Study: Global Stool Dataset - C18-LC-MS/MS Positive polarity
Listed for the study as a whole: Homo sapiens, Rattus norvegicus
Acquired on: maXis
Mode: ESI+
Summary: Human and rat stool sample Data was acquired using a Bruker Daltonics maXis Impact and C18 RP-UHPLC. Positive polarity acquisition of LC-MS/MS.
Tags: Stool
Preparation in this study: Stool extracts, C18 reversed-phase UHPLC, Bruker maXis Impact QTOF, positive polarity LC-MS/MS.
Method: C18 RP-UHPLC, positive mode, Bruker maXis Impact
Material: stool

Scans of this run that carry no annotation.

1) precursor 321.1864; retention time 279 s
strong (>30%): 108.083 168.105 180.106
medium (5-30%): 124.077 136.080 138.093 150.094 156.105 166.089 167.097 181.108 196.102 232.105 245.170

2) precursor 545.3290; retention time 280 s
strong (>30%): 120.082 129.107 130.068 159.093 180.105 361.180 421.208
medium (5-30%): 111.047 166.088 187.149 202.111 254.116 305.190 307.201

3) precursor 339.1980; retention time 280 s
strong (>30%): 136.079 164.074
medium (5-30%): 165.077 182.086
weak (<5%): 122.063 137.082

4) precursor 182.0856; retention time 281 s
strong (>30%): 136.079
medium (5-30%): 91.057 109.052 109.085 110.109 116.977 120.083 121.103 122.061 126.060 130.066 137.082 141.960 150.032

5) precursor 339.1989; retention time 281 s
strong (>30%): 136.079 164.074
medium (5-30%): 165.078 182.085
weak (<5%): 122.064 126.094 137.082 183.087 253.088 321.167

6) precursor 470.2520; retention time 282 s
strong (>30%): 346.172 347.173
medium (5-30%): 156.080 180.105 229.152 256.113 271.137 273.147 287.157 301.170 302.179 344.178 345.167 470.249

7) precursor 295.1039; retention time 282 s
strong (>30%): 145.069 154.042 180.106 221.099 225.096 249.098 250.102 267.111 295.106
medium (5-30%): 106.068 134.099 181.107 248.127 268.112

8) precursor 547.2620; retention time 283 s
strong (>30%): 547.262
medium (5-30%): 180.105 187.147 229.155 233.171 246.097 264.079 290.093 311.079 422.190 428.256 440.200 458.212 529.251

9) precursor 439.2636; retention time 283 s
strong (>30%): 120.082 130.065 141.068 159.093 162.096 180.106 299.150 317.160 378.108 437.216
medium (5-30%): 103.052 105.075 229.158 379.106

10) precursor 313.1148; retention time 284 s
strong (>30%): 107.052 207.086 221.101 225.096 249.097 267.107 277.093
medium (5-30%): 119.053 145.070 173.063 197.099 239.111 247.079 268.110

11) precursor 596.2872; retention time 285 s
strong (>30%): 292.103
medium (5-30%): 180.105 274.093 293.105 294.102
weak (<5%): 166.090 181.107 200.054 214.068 290.138 343.171 472.254

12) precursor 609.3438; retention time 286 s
strong (>30%): 343.173 344.180 609.342
medium (5-30%): 133.087 180.105 306.079 345.182 466.240 468.260 469.271 470.269 484.254 485.258 607.324

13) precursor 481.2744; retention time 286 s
strong (>30%): 111.043 120.083 133.085 136.080 166.092 175.082 180.106 182.085 207.086 302.143 338.131 359.166 360.177 479.270

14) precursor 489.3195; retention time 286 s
strong (>30%): 120.084 180.104 199.184 229.159 263.146
medium (5-30%): 133.068 166.090 181.104 187.143 201.126 230.162 233.171 281.126 303.139

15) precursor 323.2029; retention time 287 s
strong (>30%): 108.084 138.093 168.106 180.105
medium (5-30%): 95.088 110.062 124.078 148.078 150.094 156.106 172.082 181.110 230.088 245.170

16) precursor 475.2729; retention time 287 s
strong (>30%): 475.273
medium (5-30%): 180.103 307.147 347.178 368.266 369.270 395.282 397.295 412.243 414.254 415.255 427.256 457.263 458.249

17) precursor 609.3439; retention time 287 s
strong (>30%): 343.173 344.180 609.341
medium (5-30%): 133.088 306.081 345.185 466.241 468.257 469.269 470.271 484.253 565.315 591.329 592.331

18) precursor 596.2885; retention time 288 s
strong (>30%): 292.102
medium (5-30%): 120.084 180.104 274.089 293.106 294.100
weak (<5%): 166.091 181.106 200.051 214.072 256.080 273.226 472.258 472.358

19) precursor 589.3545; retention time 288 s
strong (>30%): 133.088 137.063 152.076 155.073 173.099 175.096 177.113 180.105 229.153 243.130 283.187 343.140 375.216 415.094

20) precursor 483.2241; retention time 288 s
strong (>30%): 180.105 286.114 358.140 359.144 360.150
medium (5-30%): 120.083 159.095 164.074 288.129 300.130 314.145 327.166 361.161 483.225

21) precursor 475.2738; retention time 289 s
strong (>30%): 180.104 347.180 348.181 475.274
medium (5-30%): 133.068 166.090 349.184 354.164 368.266 395.282 414.254 415.248 472.264 473.278

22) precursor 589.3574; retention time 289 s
strong (>30%): 111.047 113.061 133.090 164.075 177.118 180.104 186.128 267.127 301.163 303.179 325.164 331.185 343.163 344.149

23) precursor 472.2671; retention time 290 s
strong (>30%): 347.178
medium (5-30%): 136.083 180.106 182.096 199.182 201.130 229.156 287.153 288.164 301.170 329.167 345.191 348.183 472.266

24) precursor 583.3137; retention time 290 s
strong (>30%): 341.155
medium (5-30%): 159.096 166.089 180.102 182.087 217.074 223.149 267.129 342.158 460.224 520.280 537.306 581.372 583.317

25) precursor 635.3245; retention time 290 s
strong (>30%): 343.174
medium (5-30%): 344.177 510.236 635.324
weak (<5%): 345.180 466.247 467.252 511.243 633.355

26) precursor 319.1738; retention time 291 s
strong (>30%): 148.079 166.090 194.086
medium (5-30%): 106.067 124.078 132.084 134.063 135.072 136.077 149.084 167.093 176.074 195.088
weak (<5%): 120.084

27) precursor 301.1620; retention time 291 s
strong (>30%): 141.083 180.105
medium (5-30%): 107.050 121.070 132.095 133.066 148.077 149.105 165.057 166.087 194.103 241.206 244.121 267.148

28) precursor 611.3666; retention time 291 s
strong (>30%): 133.088 180.107 343.173 344.179 345.187 367.215 467.250 468.257 609.346
medium (5-30%): 155.074 287.148 466.248 484.257 486.273

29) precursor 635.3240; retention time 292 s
strong (>30%): 343.174
medium (5-30%): 344.178 467.245 511.241 633.355 635.324
weak (<5%): 120.083 166.088 180.106 345.176 466.243 468.261 510.231 512.250

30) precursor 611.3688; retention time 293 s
strong (>30%): 133.089 166.091 177.114 180.106 287.151 306.079 343.173 344.182 345.190 467.249 485.270 609.337
medium (5-30%): 182.088 591.338
